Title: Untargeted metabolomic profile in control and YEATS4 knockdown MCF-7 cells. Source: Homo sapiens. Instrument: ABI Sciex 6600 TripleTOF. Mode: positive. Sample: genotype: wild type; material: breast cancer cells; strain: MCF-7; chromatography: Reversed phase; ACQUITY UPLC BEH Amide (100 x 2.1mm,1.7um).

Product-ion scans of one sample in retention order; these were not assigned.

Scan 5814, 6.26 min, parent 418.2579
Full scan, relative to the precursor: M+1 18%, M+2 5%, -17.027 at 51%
intense (>25%)	418.2573	227.1203
moderate (5-25%)	401.2379	388.2433	359.1949	343.2300	331.2246	326.1949	315.2246	314.1999	258.1685	244.1494	209.1124	185.1033	175.1174	145.0537	115.0894	105.0654	70.0657
faint (<5%)	95.0674	73.9277	63.9393

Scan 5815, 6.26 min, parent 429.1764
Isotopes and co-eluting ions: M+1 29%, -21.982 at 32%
intense (>25%)	429.1806
moderate (5-25%)	418.2602	411.1768	358.1356	309.1287	243.1031	226.0815	123.0566
faint (<5%)	412.1492	351.1381	238.0894	227.1139	225.0979	185.0937	182.0945	175.8863	175.1100	173.1349	147.0851	143.0213	137.0380	115.0939

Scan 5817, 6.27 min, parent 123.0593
intense (>25%)	123.0597	80.0540	78.0361	42.0352
moderate (5-25%)	104.9099	96.0510	94.0643	77.0276	66.0077	62.0575	61.9557	59.0687	56.9388	55.9043	55.0678	53.9008	53.0407	52.0748	51.0224	50.0156	47.9842	41.0281

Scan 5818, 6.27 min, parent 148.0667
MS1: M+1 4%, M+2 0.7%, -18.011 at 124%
intense (>25%)	84.0471	56.0515
moderate (5-25%)	41.0398
faint (<5%)	102.0578	85.0318

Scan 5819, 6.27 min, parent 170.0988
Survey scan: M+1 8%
intense (>25%)	124.0908	96.0703	84.0471	83.0618	56.0515
moderate (5-25%)	109.0789	97.0785	95.0619	81.0467	68.0511
faint (<5%)	125.0759	107.0628	102.0564	93.0461	85.0318	82.0556	80.0527	67.0451	57.0343	42.0370	41.0389

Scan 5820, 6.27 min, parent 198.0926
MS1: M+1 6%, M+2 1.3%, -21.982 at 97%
intense (>25%)	124.0924	98.9778	96.0717	83.0593	54.9865
moderate (5-25%)	186.0452	183.2038	170.0624	163.9476	153.0728	135.0627	125.9245	125.0806	109.0789	102.0735	100.0419	97.0785	95.0633	71.9677	68.0500	61.0882	56.0515

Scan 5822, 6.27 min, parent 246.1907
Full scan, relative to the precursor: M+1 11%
intense (>25%)	84.0819
moderate (5-25%)	130.0919
faint (<5%)	183.1581	147.1158	140.0120	138.1326	136.0625	129.1032	121.9941	118.0893	112.0818	111.0946	101.1116	100.0405	99.0575	85.0642	72.0822	70.0680	67.0554	58.9607	56.0504	48.9253

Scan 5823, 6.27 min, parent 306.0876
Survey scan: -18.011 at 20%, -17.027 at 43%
intense (>25%)	243.0483	186.0318	177.0382	131.0506	130.0550
moderate (5-25%)	214.0183	185.0535	167.9977	164.0214	160.0109	158.0348	144.0180	140.0203	129.0696	113.0391	112.0446	110.0734	92.0187	85.0409	84.0858	76.0416	56.0504

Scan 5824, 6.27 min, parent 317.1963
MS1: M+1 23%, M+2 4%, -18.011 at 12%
intense (>25%)	317.1964	204.1408	147.1192	130.0919	129.1080	114.0574	86.0626	84.0832
moderate (5-25%)	253.0748	238.0872	235.0632	189.0592	187.1125	186.1334	171.0755	153.0711	141.1067	101.1116	75.0558	70.0645	46.0655	44.0516

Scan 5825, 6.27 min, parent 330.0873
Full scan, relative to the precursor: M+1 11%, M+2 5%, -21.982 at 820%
intense (>25%)	313.0600	312.0786	285.0626	255.0483	201.0364
moderate (5-25%)	279.0604	278.0870	273.0572	267.0526	256.0368	251.0778	239.0706	237.0367	221.0615	217.0657	205.0635	191.0470	152.0331	151.0521	144.0163	98.0224
faint (<5%)	184.0150

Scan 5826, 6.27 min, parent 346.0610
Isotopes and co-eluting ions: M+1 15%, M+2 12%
intense (>25%)	330.0849	328.0403	313.0551	312.0687	285.0602	283.0161	271.0150	255.0438	227.0292	217.0036	201.0344	193.0393	184.0131	183.0117	181.0303	177.0401	173.0092	168.0760	152.0365	124.0063	98.9918	70.0680

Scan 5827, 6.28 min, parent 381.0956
intense (>25%)	328.0378	292.1653	276.0822	184.0608	182.0263	147.0800	141.1033	136.0756	135.0382	130.0390	124.0892	117.0455	112.0774	110.0734	107.0788	91.9405	90.1210	89.0489	74.0728	70.0657	63.0534	40.9147

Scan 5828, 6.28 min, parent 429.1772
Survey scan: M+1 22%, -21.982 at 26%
intense (>25%)	429.1777	309.1312	243.1031	123.0550
moderate (5-25%)	412.1349	411.1825	358.1356	226.0752
faint (<5%)	225.0684	216.7925	213.9915	210.0727	209.0717	207.0385	198.0684	192.0779	184.0970	171.0829	149.8059	143.0330	142.0397	102.9842

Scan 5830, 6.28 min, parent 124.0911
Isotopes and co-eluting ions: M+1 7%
intense (>25%)	42.0361
moderate (5-25%)	124.0938
faint (<5%)	111.0071	96.0730	88.8632	83.0630	81.0554	68.0511	66.0373	64.9319	61.9081	60.0719	58.0641	57.0427	56.0535	54.0443	53.0406	51.9349	47.9696	46.9125	43.0407	41.0299

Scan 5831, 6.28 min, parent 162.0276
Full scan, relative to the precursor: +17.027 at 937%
intense (>25%)	103.0412	102.0947	85.0291	60.0796	43.0195
moderate (5-25%)	59.0740	58.0694	57.0363	44.0534
faint (<5%)	120.0568	113.8623	112.8911	108.0114	107.0932	86.9959	61.0277	57.8961	47.9871	45.0665	44.9374	42.0078	41.0029

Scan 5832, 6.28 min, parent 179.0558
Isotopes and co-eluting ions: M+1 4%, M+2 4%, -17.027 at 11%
intense (>25%)	76.0219	58.9973
moderate (5-25%)	162.0921	137.0741	134.0681	125.0224	124.8700	121.0907	120.0783	116.1289	116.0259	115.0621	103.0383	102.0961	95.0659	88.0174	86.9946	73.0146	72.0725	70.0680	68.0534	57.9924

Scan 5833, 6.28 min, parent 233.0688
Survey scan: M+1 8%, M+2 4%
intense (>25%)	86.0664	84.0445
moderate (5-25%)	187.0662	170.0879	141.0698	130.0581	104.0709	96.0468	95.0673	86.9959	83.0618	82.0581	80.0527	76.9388	76.0256	71.9771	70.0633	69.0354	58.9984	57.9892	56.0504	41.0398

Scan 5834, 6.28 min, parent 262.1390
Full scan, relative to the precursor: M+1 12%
intense (>25%)	85.0304
moderate (5-25%)	262.1374	184.9712	144.1072	103.0397	60.0817
faint (<5%)	219.1556	203.0598	149.9864	142.0329	119.0380	101.0254	98.9763	86.1016	84.0458	71.0726	68.0569	59.9054	58.0662	57.0353	55.9852	43.0167

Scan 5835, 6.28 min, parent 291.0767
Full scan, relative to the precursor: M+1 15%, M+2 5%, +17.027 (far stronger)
intense (>25%)	245.0636	142.0346	116.0183	85.0317	58.0662
moderate (5-25%)	188.0555	144.0195	130.0517	114.0228	112.0237	103.0412	102.0577	101.9073	101.0239	89.1125	86.9880	84.0496	80.0564	76.0023	60.0589	59.0762	57.0363

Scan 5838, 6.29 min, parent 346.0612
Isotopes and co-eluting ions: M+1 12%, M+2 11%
intense (>25%)	301.0183	284.0500	283.0182	253.0052	245.1208	227.0269	217.0034	199.9735	193.0294	183.0134	181.0377	173.0128	165.0289	163.0759	157.0363	143.0094	125.0066	98.9875	85.0499	84.0471	78.0199	70.0656

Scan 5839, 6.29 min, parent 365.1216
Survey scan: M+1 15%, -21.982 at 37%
intense (>25%)	365.1212
moderate (5-25%)	305.0992
faint (<5%)	347.1123	185.0476	179.0539	177.0361	162.0277	153.0675	144.0195	142.0296	140.9930	140.0185	136.0460	134.0535	133.0482	130.0581	129.0679	124.0156	116.0214	104.0924	99.0602	76.0231

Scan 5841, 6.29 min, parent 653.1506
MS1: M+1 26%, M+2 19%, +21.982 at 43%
intense (>25%)	653.1524	346.0500	308.1038
moderate (5-25%)	635.1332	524.1036	179.0520
faint (<5%)	636.1040	633.1690	619.1691	601.1354	578.1188	506.0832	475.0990	364.0639	345.0834	329.8548	328.0502	310.1102	290.0885	233.0698	162.0330

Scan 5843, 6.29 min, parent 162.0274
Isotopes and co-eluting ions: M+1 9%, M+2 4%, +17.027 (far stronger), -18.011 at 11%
intense (>25%)	103.0426	102.0961	85.0304	60.0817	43.0195
moderate (5-25%)	149.8883	129.0791	116.0305	86.9906	84.0496	63.0690	61.0332	59.0783	58.0684	57.0395	56.0146	55.0553	53.9173	45.0581	44.0524	41.0425
faint (<5%)	45.9225

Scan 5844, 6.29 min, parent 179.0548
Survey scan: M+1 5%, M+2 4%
intense (>25%)	76.0219	58.9952
moderate (5-25%)	120.0845	116.0183	86.9893	57.9892
faint (<5%)	130.0661	121.0536	118.9629	117.9488	103.0397	102.0918	97.0272	95.0605	93.0433	85.0291	80.0388	71.0738	69.0459	68.0557	60.0817	42.0434

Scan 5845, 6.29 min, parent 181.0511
intense (>25%)	98.9763
moderate (5-25%)	54.9875
faint (<5%)	166.0089	152.0728	135.0806	125.1072	124.1236	116.9937	102.9199	101.1285	98.1281	96.9981	94.1324	88.9878	83.0900	76.0219	71.9545	60.9926	56.9695

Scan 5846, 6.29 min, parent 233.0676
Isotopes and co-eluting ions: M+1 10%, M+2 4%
intense (>25%)	84.0471
moderate (5-25%)	187.0585	170.0879	142.0530	141.0531	130.0517	98.9805	96.0454	86.0638	83.0605	76.0219	58.9952	56.0504
faint (<5%)	102.0592	98.0084	97.0092	86.9920	71.9533	69.0377	68.0511	58.0673	41.0398

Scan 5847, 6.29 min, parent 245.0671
intense (>25%)	142.0346	116.0728	114.0423	99.0589	84.0458	80.0514
moderate (5-25%)	227.0968	170.0329	130.0501	108.0465	102.9713	102.0577	100.9053	100.0460	96.0496	86.0625	76.0268	71.0620	70.0750	68.0522	65.0475	56.0504

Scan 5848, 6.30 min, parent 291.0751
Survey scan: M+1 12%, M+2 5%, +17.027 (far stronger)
intense (>25%)	245.0636	188.0439	162.0241	144.0195	142.0346	116.0168	58.0684
moderate (5-25%)	216.0583	199.0564	187.0354	186.0220	130.0581	102.0620	98.0098	96.0468	86.9933	85.0499	84.0471	81.0605	80.0464	58.9973	57.0438

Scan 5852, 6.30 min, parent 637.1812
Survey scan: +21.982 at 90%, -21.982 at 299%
intense (>25%)	330.0846	308.1013
faint (<5%)	619.1587	508.1181	233.0655	201.0382	179.0520

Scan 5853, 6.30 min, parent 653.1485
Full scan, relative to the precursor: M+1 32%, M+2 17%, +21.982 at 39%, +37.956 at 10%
intense (>25%)	653.1452	346.0500
moderate (5-25%)	635.1403	524.0940	330.0820
faint (<5%)	651.0960	637.1713	619.1691	617.1111	601.1561	578.1154	560.1055	520.1281	506.0832	364.0558	345.0939	312.0634	308.1063	302.0628	216.9993

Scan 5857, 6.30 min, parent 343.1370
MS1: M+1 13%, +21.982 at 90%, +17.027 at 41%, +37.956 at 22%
intense (>25%)	240.2371	163.0673	150.1073	145.0590	141.0668	127.0485	115.0428	91.0454	85.0293	61.0279	58.0642
moderate (5-25%)	187.0648	176.8702	164.1080	153.0678	130.0504	112.0924	104.9547	99.0493	84.0821	73.0316	70.0681

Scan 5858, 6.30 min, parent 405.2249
intense (>25%)	405.2289	259.1499	213.0924	179.0544	175.1251	70.0670
moderate (5-25%)	387.2256	352.1771	330.1314	311.1488	310.1654	308.1046	245.1368	233.0725	162.0263	158.0969	144.0806	133.1004	116.0701	115.0895	112.0880	74.0645

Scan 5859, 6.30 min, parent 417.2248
intense (>25%)	405.2289	273.1342	203.1564	158.0952	70.0705	46.0646
moderate (5-25%)	347.1655	308.1046	301.1606	255.1205	231.1071	213.0924	212.1088	175.1307	141.1086	140.1236	133.1020	130.0616	116.0792	115.0941	100.0435	88.0413

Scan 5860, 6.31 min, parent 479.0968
intense (>25%)	346.0509
moderate (5-25%)	417.2411	203.1564
faint (<5%)	400.1976	364.0621	332.0749	329.0266	328.0434	312.0667	302.0660	301.0386	271.0270	235.1174	225.0245	217.0019	173.0779	172.0809	170.0901	156.0643	146.0526	144.1110	70.0693

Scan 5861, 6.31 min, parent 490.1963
intense (>25%)	148.0636
moderate (5-25%)	346.0535	147.0819	130.0536
faint (<5%)	368.3193	293.0192	187.8113	184.0763	166.1089	163.0727	161.1152	150.8469	133.0890	131.0428	122.0750	106.9379	103.0443	102.0594	84.0486	68.9212	63.9798	50.9703

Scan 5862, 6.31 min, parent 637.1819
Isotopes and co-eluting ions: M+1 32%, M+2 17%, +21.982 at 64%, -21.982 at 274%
intense (>25%)	330.0854
moderate (5-25%)	637.1765
faint (<5%)	619.1637	601.1370	508.1194	417.2182	313.0531	312.0667	308.0997	201.0387	148.0687	130.0552	102.0580

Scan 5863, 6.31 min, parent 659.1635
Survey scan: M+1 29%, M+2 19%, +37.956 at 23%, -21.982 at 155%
intense (>25%)	352.0663
moderate (5-25%)	330.0803
faint (<5%)	641.1310	637.1836	590.4720	335.0497	301.0508	223.0220	168.8296

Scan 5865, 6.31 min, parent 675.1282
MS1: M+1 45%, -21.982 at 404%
intense (>25%)	675.1303	649.1375	514.0638	368.0416
moderate (5-25%)	657.1253	641.1417	609.5912	546.0768	496.0555	400.0374	367.0824	348.0879	308.1095	302.0514	290.1108	250.0993	241.0874
faint (<5%)	213.1334	204.0629	201.0347	189.0266	179.1371

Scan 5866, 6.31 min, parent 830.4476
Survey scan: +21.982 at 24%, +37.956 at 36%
intense (>25%)	715.3994	675.1266	657.1289	614.3298	501.2430	497.1109	388.1498	368.0524
moderate (5-25%)	391.3488	375.1638	331.9571	317.7127	308.1046	305.6967	238.9949	232.7379	205.1585	193.8821	183.9009	141.0969	120.0155	106.8842

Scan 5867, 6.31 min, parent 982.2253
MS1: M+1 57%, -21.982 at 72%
intense (>25%)	675.1376
moderate (5-25%)	909.4886	830.4519	715.3693	614.3298	531.2524	368.0470	360.2483	308.0923	98.0935
faint (<5%)	502.5307	501.2242	488.8762	478.9985	475.7315	431.9634	373.2445	330.0982	306.3310	300.7242	207.9741	188.8238

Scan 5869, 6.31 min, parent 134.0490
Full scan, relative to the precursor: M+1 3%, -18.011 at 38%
intense (>25%)	74.0258	70.0317	43.0205
moderate (5-25%)	88.0426	46.0313

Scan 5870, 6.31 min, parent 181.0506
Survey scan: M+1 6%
intense (>25%)	98.9780	74.0258
moderate (5-25%)	71.9547	54.9856
faint (<5%)	137.1073	134.9552	125.0745	124.1082	122.1154	116.9879	113.0393	96.9998	88.0440	84.0846	81.0708	77.9047	70.0317	69.0169	46.0303	43.0186	40.9715

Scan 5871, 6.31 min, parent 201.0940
intense (>25%)	122.9866	98.9864	84.0447	80.9759	68.0512	61.0312	43.0196
moderate (5-25%)	116.9940	111.0637	109.0806	103.0428	92.0499	83.0671	71.9511	71.0195	62.9654	59.0126	57.0609	56.0347	54.9877	54.0393	44.0479

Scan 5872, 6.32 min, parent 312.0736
intense (>25%)	249.0491	183.0519	166.0328	164.0288	148.0243	146.0135	143.0517	130.0584	120.0170	118.0132	116.0171	102.0552	87.9952	85.0488	84.0486	80.0202	78.0189
moderate (5-25%)	137.0826	132.0631	131.0556	126.0525	110.0721

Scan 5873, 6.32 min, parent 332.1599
intense (>25%)	104.1084
moderate (5-25%)	315.0605	314.0809	287.0597	275.0654	258.0357	217.1240	203.0343	201.0367	191.0492	184.0782	166.0690	152.0437	136.0693	125.0038	123.0615	106.0286	98.9850	86.0979	75.0462	70.0658	60.0819

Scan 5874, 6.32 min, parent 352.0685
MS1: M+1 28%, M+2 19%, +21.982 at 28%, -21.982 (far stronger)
intense (>25%)	335.0369	307.0546	301.0557	289.0322	278.0218	273.0645	257.0591	239.0492	227.0550	225.0287	223.0178	205.9907	189.0247	179.8507	173.0391	162.0334	149.0348	120.0078	104.1113	84.0460
moderate (5-25%)	130.0568	125.0038

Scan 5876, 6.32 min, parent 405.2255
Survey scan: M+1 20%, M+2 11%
intense (>25%)	405.2261
moderate (5-25%)	387.2090	352.1744	308.0997	259.1499	233.0682	213.0985	179.0562	175.1251	158.0987	144.0789	115.0910	112.0865	74.0633	70.0658
faint (<5%)	276.1830	245.1346	241.1376	116.0762	100.0533	85.0293	76.0245

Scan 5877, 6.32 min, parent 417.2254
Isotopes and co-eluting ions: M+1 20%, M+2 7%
intense (>25%)	417.2268	203.1584
moderate (5-25%)	405.2233	399.2142	347.1577	273.1296	215.0787	213.0944	158.0969	116.0762	115.0926	70.0670	46.0656
faint (<5%)	330.1595	255.1273	230.1211	175.1195	173.0594	141.1136	140.1203	129.0571	88.0413

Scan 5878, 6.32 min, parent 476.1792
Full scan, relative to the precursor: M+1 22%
intense (>25%)	417.2268	163.0655	134.0473
moderate (5-25%)	203.1544	145.0522	116.0398	91.0414	88.0440	85.0345	74.0270
faint (<5%)	431.7794	330.0829	177.1207	158.1075	133.9156	127.0406	125.9279	116.8466	103.0371	97.0288	70.0928	61.0323

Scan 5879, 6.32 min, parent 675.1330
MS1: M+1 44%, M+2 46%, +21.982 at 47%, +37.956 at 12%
intense (>25%)	675.1340	368.0416
moderate (5-25%)	657.1253	641.1488	546.0768	520.0909	383.0775	134.0506	88.0361
faint (<5%)	330.0854	327.9695	317.0242	296.3243	271.2446	264.9900	241.9173	233.1970	221.8377	159.1785	145.0607	84.1091	79.0976

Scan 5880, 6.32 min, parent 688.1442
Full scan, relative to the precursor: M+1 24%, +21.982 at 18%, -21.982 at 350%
intense (>25%)	688.1411	675.1193	671.1268	536.0671	422.0230	368.0362	346.0509	250.1082
moderate (5-25%)	636.9672	553.0911	459.0909	370.0719	341.0626	314.6939	298.0565	292.2859	261.1424	243.8337	222.8415	202.8681	168.9191	130.0969

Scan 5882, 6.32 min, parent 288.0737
intense (>25%)	288.0746	244.2616	243.9542	243.7566	240.9082	185.0422	156.0852	110.0749	70.0704
moderate (5-25%)	141.9611	139.0359	137.1088	116.0745	112.0164	109.1069	95.0661	90.0997	88.0267	73.0255	69.0507	58.0460	43.0214

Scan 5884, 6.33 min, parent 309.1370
intense (>25%)	84.0459	76.0232
moderate (5-25%)	180.0579	163.0294	162.0279	145.0199	144.0164	143.0398	142.0381	131.0539	130.0535	117.0213	116.0200	85.0500	77.0264	58.9953
faint (<5%)	246.0682	234.0732	188.0654	179.0523	171.0352	59.9991

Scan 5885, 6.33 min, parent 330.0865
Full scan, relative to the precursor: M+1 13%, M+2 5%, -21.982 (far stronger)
intense (>25%)	330.0901	313.0602	312.0738	285.0627	201.0365
moderate (5-25%)	279.0700	278.0848	273.0596	267.0550	256.0369	255.0529	239.0707	237.0368	205.0636	184.0094	152.0349	151.0539	144.0130	98.0238	84.0459	77.0276	76.0244

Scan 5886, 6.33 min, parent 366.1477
intense (>25%)	330.0901	291.1095	285.0674	220.0702	202.0660	201.0385	130.0551	117.0410
moderate (5-25%)	313.0652	312.0837	306.1094	278.0871	273.0642	255.0462	237.0368	162.0297	134.0683	129.0697	91.0252	84.0485	76.0392	74.0088

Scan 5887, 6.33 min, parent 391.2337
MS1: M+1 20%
intense (>25%)	391.2372	373.2197	366.1241	355.2109	248.1692	149.0261	147.1176	129.1016	84.0820	74.0608
moderate (5-25%)	230.1677	227.1140	220.0848	209.0962	204.1429	199.1142	185.1320	181.1041	157.1017	130.0903	117.0365	112.0373

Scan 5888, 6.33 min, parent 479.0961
intense (>25%)	346.0479
moderate (5-25%)	332.0720	235.1150
faint (<5%)	363.0970	328.0405	314.0556	312.0688	302.0584	284.0457	239.8536	216.9996	176.1083	170.1303	159.0843	151.0626	149.0244	147.1193	143.1441	141.9226	129.0697	127.0499	126.0555

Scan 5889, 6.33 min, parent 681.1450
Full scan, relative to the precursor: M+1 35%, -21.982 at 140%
intense (>25%)	681.1425	374.0509
moderate (5-25%)	373.0269	346.0453	330.0901
faint (<5%)	331.0944	325.8551	292.7375	273.0341	272.2335	265.8437	242.8732	242.1969	224.0660	217.0078	183.0992	180.8187	136.0658	120.0123	116.1548	113.0601	54.0186

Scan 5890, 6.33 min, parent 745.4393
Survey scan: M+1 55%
intense (>25%)	745.4409
faint (<5%)	743.1328	681.1425	502.2624	456.3513	389.1773	374.0509	357.2693	334.9619	324.1905	313.1124	295.0721	269.9820	252.9631	244.1781	242.1291	188.8004	187.1107	116.8678	114.0124	71.9892	70.0645

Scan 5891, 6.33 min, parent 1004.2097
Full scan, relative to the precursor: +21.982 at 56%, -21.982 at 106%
intense (>25%)	745.4332	697.1169
moderate (5-25%)	1004.2067	745.2797	434.0773	390.0372	346.0610	330.0799	244.1803
faint (<5%)	474.2546	470.3026	456.3573	451.4051	441.8151	428.0461	409.7932	391.8712	375.8170	346.3774	313.7593	246.1740	194.9401

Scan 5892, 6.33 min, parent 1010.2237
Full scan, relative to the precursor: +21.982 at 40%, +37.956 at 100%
intense (>25%)	703.1261
moderate (5-25%)	1004.5363	1004.3448	1004.1844	929.4952	763.4327	697.1169	617.8000	296.1885	223.7779
faint (<5%)	320.3229	314.1478	289.0486	278.0028	256.8336	236.0339	235.2659	220.2161	219.8451	193.1156	186.2408	178.8962

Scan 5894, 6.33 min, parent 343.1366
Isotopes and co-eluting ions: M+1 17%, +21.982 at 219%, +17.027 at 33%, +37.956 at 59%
intense (>25%)	329.2328	163.0617	145.0588	127.0452	97.0301	91.0426	85.0305	84.0846	70.0657
moderate (5-25%)	197.1025	192.8676	155.0860	143.8950	140.1584	138.9481	130.0551	122.0702	116.0276	101.0312	73.0327	72.0834	61.0311

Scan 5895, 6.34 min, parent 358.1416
intense (>25%)	184.0799	104.1083
moderate (5-25%)	358.1411	341.1089	340.1259	215.8108	175.0691	125.0052	86.0978	73.0315	71.0680	60.0829
faint (<5%)	122.0687	121.0228	104.8653	102.0636	101.0312	98.9849	88.9018	84.0459	78.0983	70.0716
